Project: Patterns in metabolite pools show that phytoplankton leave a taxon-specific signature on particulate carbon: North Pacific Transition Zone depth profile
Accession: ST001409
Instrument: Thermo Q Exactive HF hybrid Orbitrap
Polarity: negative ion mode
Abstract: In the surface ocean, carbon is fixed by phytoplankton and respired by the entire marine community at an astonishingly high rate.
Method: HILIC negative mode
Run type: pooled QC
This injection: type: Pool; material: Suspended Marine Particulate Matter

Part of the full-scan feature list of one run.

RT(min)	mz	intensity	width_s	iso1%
11.05	767.337	7.7e4	13	-
11.05	413.981	7.1e4	33	-
11.05	406.991	6.8e4	21	-
11.05	704.502	6.6e4	7	-
11.05	703.503	5.8e4	19	-
11.05	696.332	5.3e4	12	-
11.05	546.491	5.1e4	7	-
11.05	733.000	5.0e4	16	-
11.05	821.005	4.4e4	11	-
11.05	702.504	4.3e4	7	-
11.05	874.674	4.0e4	17	-
11.05	520.986	3.6e4	19	-
11.05	330.981	3.6e4	15	-
11.05	521.985	3.5e4	21	-
11.05	693.005	2.7e4	5	-
11.05	596.996	2.6e4	6	-
11.05	131.998	2.2e4	8	-
11.05	284.956	1.8e4	22	-
11.06	305.977	3.2e5	30	-
11.06	623.997	2.6e5	8	54
11.06	622.999	2.2e5	8	-
11.06	570.994	1.6e5	4	-
11.06	178.949	1.4e5	28	-
11.06	730.005	1.4e5	15	44
11.06	543.494	1.3e5	21	-
11.06	385.482	1.1e5	17	-
11.06	599.493	1.0e5	8	-
11.06	787.002	8.4e4	8	-
11.06	405.993	8.1e4	25	-
11.06	345.131	7.3e4	8	-
11.06	231.953	6.9e4	26	-
11.06	567.998	5.4e4	4	-
11.06	756.506	4.3e4	6	-
11.06	652.496	3.9e4	3	-
11.06	254.971	3.5e4	30	-
11.06	382.986	2.9e4	18	-
11.06	250.049	2.7e4	8	-
11.08	80.974	2.2e5	12	-
11.08	118.050	4.6e4	7	-
11.08	143.034	1.7e4	9	-
